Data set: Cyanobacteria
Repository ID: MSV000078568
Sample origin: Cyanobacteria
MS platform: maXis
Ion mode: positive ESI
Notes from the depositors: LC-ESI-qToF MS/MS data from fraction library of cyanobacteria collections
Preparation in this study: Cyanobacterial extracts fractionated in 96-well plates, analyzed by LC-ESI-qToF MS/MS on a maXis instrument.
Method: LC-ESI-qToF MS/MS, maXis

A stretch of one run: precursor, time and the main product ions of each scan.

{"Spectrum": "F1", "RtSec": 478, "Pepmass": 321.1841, "peaks": [[319.225, 999], [277.216, 412], [319.128, 277], [259.207, 233], [157.099, 169], [189.164, 169], [185.121, 159], [95.087, 155], [208.146, 155], [147.120, 152], [179.154, 152], [174.860, 148], [133.103, 145], [259.286, 142], [280.072, 142], [111.080, 138], [149.130, 135], [161.136, 135], [278.210, 135], [137.097, 132], [201.152, 125], [239.163, 122], [142.121, 118], [161.116, 118], [178.058, 118], [258.899, 118], [290.077, 118], [305.251, 118]]}

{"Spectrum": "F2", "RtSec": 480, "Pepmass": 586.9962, "peaks": [[307.224, 999], [508.132, 217], [411.204, 158], [476.157, 117], [477.157, 83], [510.133, 67], [207.168, 60], [308.223, 58], [478.158, 55], [412.208, 55], [301.143, 51], [190.123, 51], [444.183, 42], [509.141, 41], [286.254, 40], [318.178, 37], [258.094, 34], [435.188, 34], [153.056, 33], [204.043, 33], [306.675, 33], [184.891, 33], [219.072, 33], [454.302, 32], [259.306, 32], [319.197, 32], [585.318, 31], [166.131, 30]]}

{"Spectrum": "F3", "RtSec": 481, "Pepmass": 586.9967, "peaks": [[307.225, 999], [476.161, 720], [508.131, 497], [411.206, 386], [510.126, 155], [509.132, 153], [477.160, 137], [285.242, 132], [244.075, 129], [380.944, 100], [226.114, 97], [378.191, 96], [444.191, 96], [155.052, 91], [162.000, 91], [505.675, 91], [571.279, 89], [413.204, 84], [153.135, 83], [301.160, 83], [133.101, 80], [222.081, 80], [308.228, 78], [347.102, 76], [406.707, 76], [585.257, 76], [218.063, 75], [263.040, 75]]}

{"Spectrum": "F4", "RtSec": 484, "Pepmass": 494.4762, "peaks": [[270.316, 999], [206.972, 896], [450.811, 867], [232.127, 837], [492.147, 793], [288.916, 779], [469.188, 779], [410.219, 749], [492.788, 735], [439.284, 705], [356.919, 676], [379.215, 676], [211.928, 661], [133.104, 647], [359.143, 647], [384.222, 632], [269.172, 617], [463.271, 617], [467.280, 617], [130.158, 603], [219.099, 603], [295.113, 603], [327.019, 603], [428.211, 603], [148.013, 573], [166.132, 573], [213.068, 573], [381.268, 573]]}

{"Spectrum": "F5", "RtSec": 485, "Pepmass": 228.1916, "peaks": [[145.927, 999], [226.188, 752], [226.130, 693], [147.989, 635], [158.959, 635], [202.117, 635], [176.089, 623], [207.118, 623], [199.115, 599], [97.105, 552], [147.119, 552], [217.010, 541], [133.106, 529], [173.027, 529], [133.998, 482], [181.947, 482], [193.940, 482], [144.055, 458], [98.096, 411], [186.957, 388]]}

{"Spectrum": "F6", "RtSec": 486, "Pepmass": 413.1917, "peaks": [[367.223, 999], [165.053, 797], [411.250, 731], [285.182, 487], [326.222, 392], [368.227, 315], [327.223, 269], [395.254, 208], [343.225, 203], [325.218, 155], [206.128, 142], [220.145, 138], [337.212, 138], [231.137, 120], [245.151, 111], [286.192, 108], [345.238, 107], [285.135, 105], [396.254, 104], [153.050, 101], [355.220, 99], [366.215, 99], [393.250, 99], [213.160, 97], [335.261, 95], [166.059, 91], [222.129, 87], [111.039, 80]]}

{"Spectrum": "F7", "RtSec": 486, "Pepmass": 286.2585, "peaks": [[189.164, 999], [207.174, 801], [143.082, 421], [133.099, 370], [253.220, 284], [95.088, 279], [159.113, 259], [267.204, 259], [123.121, 254], [184.887, 243], [182.113, 238], [92.060, 228], [190.160, 228], [129.096, 223], [144.089, 223], [111.113, 218], [147.119, 218], [161.142, 208], [199.121, 208], [247.161, 203], [265.139, 203], [167.005, 198], [110.972, 188], [124.117, 188], [269.094, 188], [234.141, 183], [179.174, 177], [284.294, 172]]}

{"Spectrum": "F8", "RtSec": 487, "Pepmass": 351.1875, "peaks": [[207.098, 999], [208.104, 312], [349.271, 151], [349.184, 116], [349.216, 109], [319.220, 102], [301.216, 79], [307.202, 75], [223.147, 63], [155.087, 57], [284.212, 53], [133.099, 52], [345.244, 51], [119.089, 50], [317.250, 49], [302.217, 45], [348.249, 44], [145.095, 42], [333.235, 39], [347.261, 39], [238.165, 34], [311.258, 33], [312.685, 33], [347.659, 33], [135.120, 32], [144.093, 32], [115.057, 32], [181.086, 32]]}

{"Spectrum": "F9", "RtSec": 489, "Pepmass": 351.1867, "peaks": [[207.100, 999], [349.182, 398], [349.227, 130], [265.210, 119], [349.266, 114], [333.242, 99], [159.115, 80], [123.044, 76], [181.081, 76], [279.208, 75], [271.171, 72], [151.072, 68], [167.087, 68], [171.116, 68], [177.131, 66], [192.160, 66], [205.156, 66], [349.320, 66], [203.108, 65], [183.116, 63], [219.176, 63], [119.083, 62], [142.084, 62], [211.155, 62], [221.116, 61], [222.160, 61], [190.165, 59], [231.135, 59]]}

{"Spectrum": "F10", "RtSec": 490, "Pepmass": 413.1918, "peaks": [[327.189, 999], [286.190, 679], [247.128, 528], [328.197, 376], [315.189, 327], [395.252, 299], [207.096, 288], [195.099, 269], [245.150, 269], [303.190, 225], [206.127, 221], [246.157, 210], [287.191, 176], [396.256, 176], [249.148, 170], [229.123, 168], [253.159, 163], [411.251, 161], [213.125, 153], [294.203, 134], [254.155, 132], [352.286, 125], [301.184, 115], [198.091, 112], [326.224, 112], [257.152, 110], [236.128, 108], [243.135, 108]]}

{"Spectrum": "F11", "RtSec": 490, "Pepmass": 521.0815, "peaks": [[355.198, 999], [209.024, 849], [318.181, 849], [518.404, 793], [101.022, 739], [129.128, 739], [191.127, 739], [383.812, 711], [230.142, 698], [409.243, 698], [217.144, 657], [273.058, 657], [316.196, 643], [410.272, 643], [112.035, 630], [431.304, 630], [303.912, 616], [519.489, 616], [244.179, 602], [270.318, 602], [320.877, 602], [288.201, 588], [441.197, 588], [454.295, 588], [140.946, 575], [272.204, 575], [387.294, 575], [414.170, 575]]}

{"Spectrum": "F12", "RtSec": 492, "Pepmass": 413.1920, "peaks": [[247.130, 999], [207.100, 677], [327.193, 479], [395.253, 437], [246.159, 345], [206.127, 263], [287.162, 254], [396.261, 225], [286.187, 208], [328.200, 182], [248.131, 154], [411.250, 154], [355.262, 128], [213.126, 110], [275.161, 101], [235.130, 98], [208.100, 95], [245.150, 93], [209.113, 89], [247.162, 87], [221.115, 85], [397.265, 85], [211.144, 83], [263.164, 82], [173.092, 81], [315.201, 71], [229.156, 68], [285.182, 67]]}

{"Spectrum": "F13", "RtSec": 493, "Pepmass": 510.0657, "peaks": [[431.190, 999], [366.242, 325], [432.195, 277], [507.328, 216], [336.231, 113], [508.291, 97], [398.207, 90], [507.278, 83], [238.144, 77], [508.323, 77], [119.849, 72], [148.079, 71], [189.088, 71], [367.240, 71], [137.058, 69], [175.096, 69], [462.942, 69], [167.061, 68], [133.065, 66], [289.182, 65], [439.280, 65], [481.239, 65], [327.228, 64], [481.321, 64], [281.167, 62], [107.085, 61], [452.287, 61], [467.302, 61]]}

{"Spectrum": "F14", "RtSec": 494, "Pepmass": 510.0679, "peaks": [[431.192, 999], [432.195, 390], [366.240, 315], [433.190, 200], [398.210, 144], [367.238, 88], [508.328, 79], [434.203, 65], [148.074, 62], [507.318, 62], [336.232, 61], [352.225, 51], [399.217, 49], [417.250, 44], [432.276, 41], [174.083, 39], [227.103, 38], [388.081, 38], [508.551, 38], [111.123, 37], [317.141, 37], [368.243, 37], [400.175, 36], [419.223, 36], [121.096, 35], [213.047, 35], [231.854, 35], [357.117, 35]]}

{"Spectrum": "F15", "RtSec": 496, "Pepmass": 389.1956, "peaks": [[260.173, 999], [301.177, 647], [263.162, 492], [371.252, 301], [387.250, 260], [372.264, 242], [264.162, 172], [261.179, 166], [179.066, 136], [233.152, 134], [289.175, 134], [151.072, 126], [284.176, 124], [263.202, 110], [123.043, 106], [175.150, 104], [149.019, 99], [268.190, 99], [356.268, 99], [220.142, 95], [369.229, 95], [213.152, 94], [93.067, 92], [155.083, 92], [195.101, 92], [249.154, 92], [303.194, 92], [321.201, 92]]}

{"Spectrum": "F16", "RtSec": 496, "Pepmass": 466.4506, "peaks": [[397.266, 999], [242.282, 835], [273.117, 784], [463.276, 771], [200.025, 708], [463.224, 695], [353.258, 620], [263.166, 594], [419.199, 556], [132.095, 544], [147.123, 519], [249.145, 519], [354.265, 506], [188.866, 480], [193.082, 480], [463.787, 480], [250.173, 468], [329.842, 468], [351.252, 455], [389.270, 455], [311.205, 443], [327.098, 443], [426.384, 443], [464.299, 430]]}

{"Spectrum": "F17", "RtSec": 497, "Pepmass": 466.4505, "peaks": [[401.270, 999], [463.777, 845], [241.119, 571], [283.953, 505], [171.001, 494], [312.323, 494], [332.156, 494], [417.250, 472], [249.183, 461], [299.167, 461], [397.277, 461], [463.288, 461], [242.289, 450], [353.242, 450], [165.117, 428], [303.229, 428], [241.296, 417], [242.999, 417], [319.225, 417], [424.201, 417], [233.913, 406], [459.211, 395], [224.278, 384], [376.213, 384], [463.335, 384], [464.302, 274]]}

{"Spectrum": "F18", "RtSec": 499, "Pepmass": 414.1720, "peaks": [[382.219, 999], [300.173, 891], [383.219, 587], [273.028, 536], [349.270, 495], [354.231, 474], [287.160, 463], [164.053, 458], [243.133, 458], [247.164, 407], [326.194, 402], [218.097, 392], [260.117, 392], [274.159, 381], [166.070, 376], [207.107, 376], [302.154, 376], [165.059, 366], [204.082, 361], [275.162, 350], [246.160, 340], [191.074, 309], [126.038, 304], [246.129, 304], [177.070, 299], [192.089, 299], [127.040, 294], [177.160, 294]]}

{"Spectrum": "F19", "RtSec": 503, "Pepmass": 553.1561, "peaks": [[550.623, 999], [551.361, 999], [419.184, 916], [146.107, 694], [292.932, 694], [514.511, 670], [441.122, 646], [551.285, 646], [213.114, 635], [473.148, 623], [537.258, 599], [273.041, 587], [377.020, 587], [295.229, 576], [299.677, 576], [342.222, 576], [134.108, 552], [213.181, 552], [215.129, 552], [458.213, 552], [431.192, 541], [109.062, 529], [235.128, 529], [365.297, 529], [471.444, 529], [540.358, 529], [193.151, 517], [365.240, 517]]}

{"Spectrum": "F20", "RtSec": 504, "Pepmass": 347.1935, "peaks": [[311.175, 999], [275.196, 255], [301.236, 218], [304.240, 166], [313.170, 129], [115.040, 124], [175.164, 120], [179.144, 120], [345.240, 120], [265.735, 116], [129.073, 111], [181.099, 109], [229.065, 109], [285.221, 109], [135.080, 107], [149.102, 105], [189.162, 105], [283.219, 105], [133.098, 102], [161.104, 100], [281.230, 100], [289.212, 100], [171.100, 98], [167.084, 96], [303.225, 96], [345.159, 96], [141.073, 94], [157.099, 94]]}

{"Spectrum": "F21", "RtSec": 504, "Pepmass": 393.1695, "peaks": [[251.048, 999], [147.080, 675], [349.235, 486], [331.257, 376], [252.052, 356], [390.119, 356], [390.315, 340], [167.039, 335], [222.127, 335], [163.149, 319], [233.043, 308], [391.243, 308], [264.265, 298], [169.102, 293], [247.136, 282], [95.053, 277], [123.114, 272], [297.051, 267], [391.196, 267], [391.292, 261], [311.255, 251], [205.109, 246], [325.211, 246], [347.274, 246], [114.986, 241], [174.107, 241], [135.113, 235], [153.068, 235]]}

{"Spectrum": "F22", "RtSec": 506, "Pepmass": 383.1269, "peaks": [[381.270, 999], [217.122, 831], [165.133, 760], [213.106, 746], [123.114, 732], [171.119, 732], [334.285, 718], [189.165, 704], [381.222, 690], [133.100, 662], [180.110, 662], [341.193, 662], [324.186, 647], [302.138, 633], [372.805, 633], [169.983, 619], [147.008, 605], [339.251, 605], [380.747, 605], [214.922, 577], [270.163, 577], [353.199, 577], [145.101, 563], [215.097, 563], [236.131, 563], [325.226, 563], [349.253, 563], [380.335, 563]]}

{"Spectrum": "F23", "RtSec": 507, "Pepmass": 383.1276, "peaks": [[121.106, 999], [205.194, 732], [166.088, 697], [304.096, 697], [123.114, 639], [224.123, 639], [161.097, 627], [379.052, 616], [233.189, 604], [148.146, 592], [153.091, 592], [217.104, 581], [225.179, 581], [147.119, 569], [304.186, 569], [302.192, 534], [125.134, 523], [175.116, 523], [381.312, 523], [99.058, 511], [206.199, 511], [253.213, 511], [319.236, 511], [222.087, 500], [122.105, 488], [198.013, 476], [247.117, 476], [325.269, 476]]}

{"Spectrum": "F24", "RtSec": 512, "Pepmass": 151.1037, "peaks": [[135.103, 999], [134.096, 183], [126.970, 79], [121.087, 76], [120.079, 66], [133.085, 64], [103.056, 61], [107.093, 61], [120.106, 60], [104.049, 58], [136.106, 58], [68.018, 54]]}

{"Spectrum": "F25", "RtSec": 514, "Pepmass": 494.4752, "peaks": [[133.035, 999], [119.085, 885], [163.149, 819], [463.777, 786], [121.100, 770], [236.146, 737], [270.313, 737], [294.931, 737], [491.168, 737], [271.083, 721], [282.149, 721], [427.277, 721], [231.203, 704], [249.120, 704], [370.223, 704], [174.086, 672], [470.189, 672], [424.886, 655], [357.896, 639], [360.922, 639], [359.910, 622], [429.010, 622], [461.141, 622], [492.279, 622], [125.912, 606], [288.917, 606], [339.149, 606], [347.137, 606]]}

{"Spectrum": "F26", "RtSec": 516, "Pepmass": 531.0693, "peaks": [[452.197, 999], [263.157, 311], [453.200, 291], [206.098, 204], [278.102, 192], [454.191, 152], [180.083, 144], [138.035, 130], [194.106, 103], [249.140, 97], [387.246, 87], [264.158, 80], [125.028, 74], [207.099, 71], [246.129, 63], [190.069, 62], [221.119, 58], [164.052, 56], [205.092, 56], [214.159, 56], [204.083, 51], [455.193, 50], [497.233, 49], [247.138, 46], [195.101, 44], [248.144, 43], [179.070, 42], [205.161, 41]]}

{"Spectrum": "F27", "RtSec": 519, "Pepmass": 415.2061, "peaks": [[286.188, 999], [165.054, 302], [413.264, 272], [245.150, 265], [287.193, 194], [327.194, 177], [303.190, 147], [219.129, 129], [257.066, 119], [140.960, 110], [352.280, 110], [134.102, 102], [166.062, 101], [329.215, 97], [340.106, 97], [141.057, 93], [165.084, 93], [366.211, 93], [193.125, 88], [331.134, 88], [248.172, 86], [207.101, 84], [238.113, 84], [413.320, 84], [229.123, 82], [207.132, 78], [247.158, 78], [260.134, 78]]}

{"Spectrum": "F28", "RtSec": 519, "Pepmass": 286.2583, "peaks": [[131.086, 999], [284.305, 844], [275.996, 788], [235.202, 718], [165.161, 675], [96.938, 647], [123.119, 647], [189.159, 633], [209.191, 633], [267.214, 633], [284.334, 633], [256.033, 619], [284.195, 619], [245.032, 591], [121.100, 577], [190.162, 563], [271.161, 563], [183.947, 535], [157.096, 520], [233.046, 506]]}

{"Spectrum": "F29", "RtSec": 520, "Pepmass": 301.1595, "peaks": [[270.116, 999], [283.174, 943], [169.125, 791], [127.067, 763], [249.120, 763], [259.022, 763], [278.056, 736], [208.880, 722], [134.104, 708], [239.182, 694], [267.048, 680], [207.175, 666], [223.204, 625], [299.302, 625], [107.964, 611], [254.221, 611], [211.059, 597], [204.836, 569], [246.023, 569], [189.091, 541], [172.010, 500], [275.982, 500], [282.276, 500], [196.124, 486]]}

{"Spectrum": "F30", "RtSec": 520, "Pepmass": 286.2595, "peaks": [[177.105, 999], [243.169, 866], [90.975, 832], [91.055, 832], [97.062, 816], [133.099, 749], [284.299, 749], [269.296, 716], [159.826, 683], [179.179, 683], [167.143, 666], [284.328, 666], [207.183, 633], [247.887, 616], [189.156, 599], [209.968, 583], [268.294, 466]]}

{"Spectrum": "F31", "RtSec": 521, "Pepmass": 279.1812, "peaks": [[215.180, 999], [233.191, 878], [149.132, 731], [163.112, 460], [123.116, 413], [135.117, 369], [159.117, 305], [137.132, 249], [149.093, 236], [191.182, 222], [173.127, 209], [205.199, 199], [107.084, 172], [177.123, 172], [192.182, 167], [131.083, 162], [154.135, 162], [199.095, 158], [138.139, 155], [238.046, 153], [151.108, 148], [121.103, 140], [190.143, 140], [133.104, 138], [105.068, 135], [110.121, 135], [137.096, 135], [224.168, 135]]}

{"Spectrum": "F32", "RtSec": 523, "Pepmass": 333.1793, "peaks": [[331.203, 999], [159.083, 949], [129.991, 932], [291.162, 916], [109.027, 899], [313.277, 799], [206.086, 783], [290.971, 783], [175.114, 750], [191.188, 716], [135.116, 699], [201.100, 683], [295.675, 683], [259.074, 666], [303.896, 649], [330.183, 649], [137.133, 599], [189.121, 599], [207.069, 599], [331.124, 433]]}

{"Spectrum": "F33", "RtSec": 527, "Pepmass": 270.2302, "peaks": [[176.978, 999], [170.965, 874], [177.158, 796], [95.082, 781], [135.118, 781], [215.097, 765], [153.092, 749], [219.173, 749], [200.885, 609], [99.040, 578], [245.188, 578], [134.997, 546], [193.115, 546], [203.145, 546], [223.166, 546]]}

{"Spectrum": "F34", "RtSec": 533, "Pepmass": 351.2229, "peaks": [[349.185, 999], [303.263, 362], [349.239, 323], [293.284, 203], [186.104, 182], [313.185, 165], [295.276, 156], [334.281, 156], [305.248, 150], [187.066, 138], [219.098, 138], [313.034, 138], [177.155, 132], [227.134, 132], [331.214, 132], [332.305, 132], [156.100, 129], [287.206, 129], [312.084, 129], [213.059, 123], [303.229, 123], [160.136, 120], [226.945, 120], [347.243, 120], [179.073, 118], [189.121, 118], [201.128, 118], [310.308, 118]]}

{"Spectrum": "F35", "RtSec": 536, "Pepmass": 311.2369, "peaks": [[267.266, 999], [95.086, 589], [151.147, 589], [109.100, 546], [249.256, 532], [293.280, 511], [116.082, 453], [309.130, 446], [293.128, 396], [165.165, 374], [271.263, 374], [251.277, 367], [107.089, 359], [149.134, 359], [179.180, 359], [275.276, 359], [137.128, 352], [264.246, 352], [135.118, 345], [202.867, 345], [138.139, 338], [265.207, 331], [73.979, 323], [213.269, 323], [293.209, 323], [113.134, 316], [235.123, 316], [288.022, 316]]}

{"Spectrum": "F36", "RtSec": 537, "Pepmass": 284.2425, "peaks": [[265.256, 999], [97.099, 555], [268.302, 546], [105.121, 521], [282.217, 512], [181.199, 478], [208.065, 469], [192.084, 435], [142.978, 410], [144.134, 410], [208.105, 410], [243.133, 410], [247.245, 410], [159.968, 401], [207.173, 376], [209.186, 376], [143.114, 367], [111.082, 359], [166.178, 350], [121.101, 341], [135.116, 341], [160.124, 341], [177.158, 341], [127.150, 333], [282.100, 333], [164.196, 324], [241.937, 324], [125.094, 316]]}

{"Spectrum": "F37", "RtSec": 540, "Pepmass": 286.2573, "peaks": [[284.293, 999], [124.123, 150], [109.100, 125], [56.040, 107], [173.129, 107], [195.137, 105], [143.080, 102], [225.126, 102], [137.135, 100], [165.166, 100], [190.165, 100], [254.237, 100], [125.089, 93], [135.132, 89], [208.178, 82], [232.033, 82], [218.917, 80], [252.113, 80]]}

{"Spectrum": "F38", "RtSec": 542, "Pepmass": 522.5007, "peaks": [[226.987, 999], [149.063, 944], [442.188, 907], [170.014, 888], [184.884, 888], [438.318, 888], [449.351, 888], [189.034, 851], [261.144, 833], [345.234, 833], [353.158, 833], [429.373, 833], [455.293, 833], [345.178, 777], [116.960, 759], [504.314, 759], [520.574, 759], [178.089, 740], [487.765, 740], [371.171, 703], [293.881, 685], [377.234, 685], [386.293, 685], [320.867, 666], [395.261, 666], [419.302, 666], [447.173, 666], [450.277, 666]]}

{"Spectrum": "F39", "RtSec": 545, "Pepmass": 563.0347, "peaks": [[484.172, 999], [452.198, 755], [486.168, 455], [453.202, 306], [263.158, 262], [138.037, 243], [206.098, 228], [125.030, 169], [454.196, 169], [420.224, 168], [387.247, 152], [485.176, 138], [419.216, 134], [246.130, 106], [194.099, 98], [388.249, 98], [226.953, 91], [279.109, 88], [487.169, 88], [220.116, 85], [152.054, 80], [561.183, 76], [424.348, 71], [195.104, 68], [278.107, 66], [421.222, 66], [244.114, 64], [561.358, 63]]}

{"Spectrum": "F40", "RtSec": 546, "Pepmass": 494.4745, "peaks": [[270.319, 999], [240.272, 873], [460.314, 689], [136.924, 592], [384.182, 533], [103.020, 524], [165.069, 514], [269.036, 475], [351.195, 475], [137.138, 466], [312.261, 466], [365.147, 466], [492.301, 446], [271.103, 436], [373.110, 427], [386.196, 427], [424.348, 427], [491.320, 427], [318.221, 417], [415.185, 417], [465.924, 417], [369.139, 407], [445.278, 407], [413.181, 398], [327.237, 378], [178.087, 369], [327.201, 369], [452.217, 369]]}

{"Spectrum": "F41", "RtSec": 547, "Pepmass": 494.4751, "peaks": [[492.548, 999], [455.307, 870], [423.344, 752], [288.923, 693], [226.953, 682], [424.346, 663], [303.244, 544], [270.314, 534], [321.131, 514], [242.288, 495], [451.240, 495], [200.100, 485], [426.341, 485], [422.283, 475], [487.459, 475], [220.951, 465], [254.140, 465], [279.150, 465], [215.014, 455], [455.132, 455], [312.824, 435], [352.169, 435], [354.128, 435], [412.162, 435], [95.088, 425], [116.056, 425], [253.195, 425], [384.169, 425]]}

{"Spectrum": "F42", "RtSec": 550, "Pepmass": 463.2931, "peaks": [[177.089, 999], [445.368, 854], [432.299, 746], [446.369, 687], [427.347, 516], [409.232, 510], [392.233, 500], [463.300, 489], [417.276, 462], [203.103, 446], [433.299, 424], [165.051, 414], [390.304, 322], [460.462, 301], [118.975, 290], [178.095, 290], [226.951, 290], [389.308, 290], [181.090, 285], [240.277, 279], [265.211, 279], [105.068, 274], [404.359, 274], [124.048, 263], [125.062, 263], [439.831, 263], [123.081, 258], [384.156, 258]]}

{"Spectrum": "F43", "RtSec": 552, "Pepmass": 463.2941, "peaks": [[445.368, 999], [177.092, 522], [427.352, 431], [446.370, 292], [417.276, 262], [463.297, 260], [399.358, 252], [165.089, 238], [179.069, 195], [403.348, 193], [433.295, 185], [417.374, 171], [428.355, 171], [432.302, 155], [426.977, 153], [460.283, 150], [461.341, 147], [137.976, 145], [418.279, 137], [447.386, 137], [123.097, 134], [297.186, 134], [361.270, 129], [201.137, 126], [245.141, 126], [303.223, 126], [404.365, 126], [137.060, 123]]}

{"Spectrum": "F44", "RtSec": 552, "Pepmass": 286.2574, "peaks": [[284.297, 999], [245.263, 742], [173.900, 688], [145.103, 634], [213.891, 634], [220.927, 621], [155.964, 607], [189.166, 580], [196.800, 567], [136.975, 526], [166.163, 526], [268.291, 526], [239.147, 500], [116.067, 486], [119.088, 472], [146.117, 472], [284.333, 364]]}

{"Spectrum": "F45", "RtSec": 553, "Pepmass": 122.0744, "peaks": [[106.064, 999], [107.073, 929], [120.084, 451], [55.040, 368], [120.102, 333], [97.987, 312], [96.854, 284], [92.049, 257]]}

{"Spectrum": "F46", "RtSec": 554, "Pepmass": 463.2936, "peaks": [[445.365, 999], [393.222, 953], [461.328, 635], [461.295, 570], [374.206, 495], [427.358, 467], [139.079, 458], [177.087, 458], [423.231, 429], [235.132, 420], [199.110, 411], [215.083, 411], [385.228, 411], [460.284, 411], [207.141, 401], [386.355, 401], [404.365, 401], [446.365, 401], [257.069, 392], [151.077, 383], [184.890, 383], [294.045, 373], [411.301, 373], [277.208, 364], [405.189, 364], [417.381, 355], [167.069, 345], [347.296, 345]]}

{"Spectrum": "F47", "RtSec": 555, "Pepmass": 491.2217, "peaks": [[288.929, 999], [489.369, 308], [285.148, 302], [453.778, 302], [459.378, 296], [401.206, 285], [141.128, 279], [469.162, 279], [489.308, 279], [216.917, 273], [347.244, 273], [186.906, 267], [320.232, 267], [433.473, 267], [168.988, 261], [207.132, 256], [471.787, 256], [119.081, 250], [188.077, 250], [465.291, 250], [234.126, 226], [325.176, 226], [489.269, 226], [318.224, 221], [359.215, 215], [298.913, 209], [344.299, 209], [447.257, 209]]}

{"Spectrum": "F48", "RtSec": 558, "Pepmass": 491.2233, "peaks": [[489.287, 999], [149.041, 797], [489.335, 729], [252.110, 702], [333.188, 688], [219.138, 675], [285.142, 648], [289.907, 607], [196.069, 580], [424.805, 580], [345.312, 567], [245.107, 554], [460.416, 554], [216.923, 540], [265.114, 540], [317.245, 540], [364.230, 540], [489.126, 540], [270.157, 526], [455.128, 526], [451.789, 513], [327.081, 500], [374.891, 500], [418.829, 500], [302.143, 486], [109.060, 472]]}

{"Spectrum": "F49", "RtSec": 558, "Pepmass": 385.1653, "peaks": [[383.254, 999], [383.311, 968], [382.446, 906], [213.016, 860], [367.335, 860], [383.115, 814], [276.949, 784], [383.014, 784], [295.185, 753], [315.235, 753], [144.058, 737], [184.884, 706], [218.129, 706], [383.206, 614], [371.231, 599], [382.356, 599], [133.101, 584], [143.073, 584], [171.124, 568], [316.848, 568], [249.918, 553], [309.211, 553], [367.229, 553], [382.293, 522]]}

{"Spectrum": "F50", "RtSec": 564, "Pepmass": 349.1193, "peaks": [[189.130, 999], [244.214, 999], [174.139, 962], [182.103, 908], [128.952, 853], [183.114, 817], [121.107, 799], [169.121, 799], [303.161, 799], [119.081, 781], [310.200, 781], [332.179, 781], [131.087, 762], [163.140, 762], [178.121, 745], [91.055, 708], [161.098, 708], [221.149, 690], [347.085, 690], [145.101, 654], [213.013, 654], [347.152, 636], [347.241, 563]]}

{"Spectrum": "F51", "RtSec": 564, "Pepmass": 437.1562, "peaks": [[435.296, 999], [434.294, 860], [371.173, 822], [165.003, 594], [402.271, 582], [197.127, 569], [265.215, 569], [359.250, 569], [370.769, 557], [114.961, 544], [177.079, 531], [349.280, 531], [291.186, 519], [308.191, 506], [215.092, 493], [181.183, 481], [350.158, 481], [111.025, 468], [149.100, 455], [415.209, 455], [434.328, 443], [252.878, 316]]}
